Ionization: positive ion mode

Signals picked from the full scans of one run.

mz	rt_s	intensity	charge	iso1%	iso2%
118.122	516	6.7e3	-	-	-
121.027	516	4.0e3	-	-	-
393.295	516	4.7e3	1	20	-
163.097	517	4.0e3	-	-	-
236.073	519	5.7e3	-	-	-
605.431	519	4.1e3	-	-	-
401.338	519	6.2e3	-	-	-
234.040	519	2.3e4	-	-	-
768.583	519	4.4e3	1	40	-
550.628	520	7.0e3	1	40	10
248.055	520	5.1e3	-	-	-
832.579	520	7.6e3	-	-	-
220.023	520	6.7e3	-	-	-
301.077	520	4.9e3	-	-	-
459.302	520	8.7e3	1	34	-
481.281	520	4.6e3	1	34	-
236.070	520	5.9e3	-	-	-
403.235	520	4.1e3	1	35	-
321.313	525	5.7e3	1	31	-
185.113	526	6.1e3	-	-	-
220.026	529	6.0e3	-	-	-
236.070	530	4.5e3	-	-	-
312.327	530	1.3e4	1	21	-
312.324	531	1.3e4	1	21	-
359.238	531	4.3e3	-	-	-
441.297	532	7.8e3	1	29	-
520.509	534	5.9e3	1	40	-
560.497	534	3.8e3	-	-	-
532.385	535	6.9e3	-	-	-
236.073	535	4.0e3	-	-	-
284.296	540	2.2e4	-	-	-
332.331	540	1.3e4	-	-	-
167.994	540	8.0e3	-	-	-
316.935	540	7.9e3	-	-	-
393.212	540	7.8e3	-	-	-
140.999	540	6.8e3	-	-	-
132.056	540	6.8e3	-	-	-
504.357	540	5.0e3	-	-	-
147.931	541	2.1e4	-	-	-
149.931	541	2.0e4	-	-	-
248.055	541	4.0e3	1	20	-
229.142	542	7.1e3	-	-	-
185.111	548	5.2e3	-	-	-
761.586	549	6.4e3	-	-	-
780.548	550	6.8e3	1	49	-
758.567	550	1.4e4	-	-	-
759.570	553	6.2e3	-	-	-
220.023	556	5.3e3	-	-	-
236.067	559	3.9e3	-	-	-
166.107	559	5.8e3	-	-	-
429.372	567	4.3e3	1	28	-
783.567	568	3.9e3	-	-	-
229.142	569	6.7e3	-	-	-
532.380	570	5.5e3	-	-	-
332.334	570	1.8e4	-	-	-
338.343	570	1.1e4	-	-	-
140.999	570	8.0e3	-	-	-
316.932	570	7.9e3	-	-	-
780.548	571	5.0e3	-	-	-
760.581	571	1.4e4	-	-	-
236.070	571	4.8e3	-	-	-
248.055	572	3.9e3	-	-	-
137.107	574	4.3e3	-	-	-
220.023	574	5.5e3	-	-	-
136.021	578	4.9e3	-	-	-
488.355	582	4.5e3	-	-	-
685.202	583	2.4e4	-	-	-
686.199	584	1.8e4	1	42	18
689.153	584	4.7e3	-	-	-
689.161	584	5.3e3	-	-	-
236.070	589	5.0e3	-	-	-
359.243	592	3.8e3	1	28	-
236.073	595	4.9e3	-	-	-
359.237	595	4.6e3	1	20	-
220.026	597	5.1e3	-	-	-
220.023	598	5.0e3	1	17	-
332.332	600	1.4e4	-	-	-
338.344	600	1.2e4	-	-	-
310.310	600	8.7e3	-	-	-
312.323	600	7.1e3	-	-	-
167.993	600	5.6e3	-	-	-
123.091	601	1.4e4	-	-	-
236.070	601	5.9e3	-	-	-
359.241	601	5.9e3	1	18	-
361.233	601	5.0e3	-	-	-
149.082	601	5.0e3	-	-	-
783.566	601	3.8e3	-	-	-
220.023	602	5.4e3	-	-	-
488.357	604	5.5e3	-	-	-
220.026	605	5.5e3	-	-	-
518.491	609	1.5e4	1	36	10
220.023	609	5.3e3	-	-	-
558.485	609	2.4e4	1	34	7
359.237	611	4.9e3	-	-	-
234.040	611	1.8e4	-	-	-
236.070	612	5.4e3	-	-	-
430.379	612	1.3e4	1	25	-
429.373	613	1.8e4	-	-	-
620.436	613	4.3e3	-	-	-
220.026	613	5.6e3	-	-	-
220.023	614	5.6e3	-	-	-
226.952	616	6.1e3	-	-	-
136.021	616	5.3e3	-	-	-
137.106	616	4.6e3	-	-	-
247.167	624	3.7e3	-	-	-
220.026	625	4.9e3	-	-	-
359.241	626	4.3e3	-	-	-
220.023	628	5.3e3	-	-	-
164.117	630	3.9e3	-	-	-
141.000	630	1.1e4	-	-	-
310.311	630	7.7e3	-	-	-
393.215	630	5.8e3	-	-	-
111.091	631	1.6e4	1	10	-
138.102	631	9.6e3	-	-	-
150.102	631	7.6e3	-	-	-
109.075	631	6.6e3	-	-	-
274.273	631	3.9e3	-	-	-
124.200	631	1.4e4	-	-	-
125.084	632	2.5e4	-	-	-
97.075	632	9.7e3	-	-	-
102.127	633	2.8e4	1	8	-
642.578	633	4.9e3	1	49	-
338.340	634	4.8e3	-	-	-
444.329	634	3.8e3	1	24	-
106.059	635	2.6e4	-	-	-
147.982	635	2.5e4	-	-	-
149.931	635	1.5e4	-	-	-
301.074	635	8.1e3	-	-	-
326.875	635	7.4e3	1	16	-
62.931	635	4.0e3	-	-	-
669.417	635	2.7e4	1	33	-
361.235	635	2.4e4	-	-	-
118.122	635	2.4e4	-	-	-
359.239	635	1.6e4	-	-	-
121.966	635	1.3e4	-	-	-
713.444	635	1.2e4	1	37	-
185.113	635	9.9e3	-	-	-
425.213	635	7.4e3	1	24	-
441.297	635	6.6e3	1	24	-
254.138	635	5.4e3	-	-	-
162.102	635	5.4e3	-	-	-
488.358	635	5.3e3	-	-	-
207.124	635	5.2e3	-	-	-
463.219	635	5.0e3	-	-	-
177.113	635	5.0e3	-	-	-
191.129	635	4.7e3	-	-	-
337.102	635	4.5e3	-	-	-
217.104	635	1.8e4	-	-	-
148.086	635	1.4e4	-	-	-
576.410	635	1.1e4	-	-	-
532.382	635	1.0e4	1	29	-
189.113	635	8.0e3	-	-	-
620.434	635	7.8e3	-	-	-
190.107	635	4.6e3	-	-	-
816.587	636	2.4e4	-	-	-
437.238	636	1.8e4	-	-	-
309.088	636	1.3e4	-	-	-
823.528	636	1.1e4	-	-	-
904.591	636	6.0e3	-	-	-
213.111	636	4.7e3	-	-	-
818.593	636	2.6e4	1	22	-
816.578	636	2.6e4	1	51	-
860.613	636	2.3e4	1	36	26
858.590	636	1.7e4	-	-	-
749.511	636	1.4e4	-	-	-
896.539	636	1.3e4	1	34	-
854.563	636	1.3e4	-	-	-
884.598	636	1.3e4	1	42	-
856.570	636	1.0e4	-	-	-
544.337	636	8.9e3	-	-	-
894.542	636	7.0e3	-	-	-
866.510	636	5.5e3	-	-	-
404.785	636	2.7e4	2	46	-
494.809	636	2.3e4	-	-	-
870.545	636	2.3e4	1	48	-
405.791	636	2.2e4	2	50	-
793.559	636	2.0e4	-	-	-
385.902	636	2.0e4	-	-	-
764.546	636	1.8e4	1	53	-
842.523	636	1.6e4	1	52	-
742.564	636	1.6e4	-	-	-
805.076	636	1.5e4	-	-	-
728.522	636	1.4e4	-	-	-
806.083	636	1.4e4	-	-	-
218.908	636	1.3e4	-	-	-
362.884	636	1.1e4	-	-	-
456.759	636	1.1e4	-	-	-
223.987	636	1.0e4	-	-	-
199.950	636	9.9e3	-	-	-
772.058	636	9.8e3	-	-	-
476.307	636	9.7e3	-	-	-
422.761	636	9.4e3	-	-	-
346.259	636	9.2e3	-	-	-
522.358	636	8.4e3	-	-	-
700.529	636	8.2e3	-	-	-
798.073	636	6.3e3	-	-	-
859.612	636	5.7e3	-	-	-
773.501	636	4.0e3	-	-	-
410.763	636	2.8e4	2	53	-
395.758	636	2.6e4	2	57	-
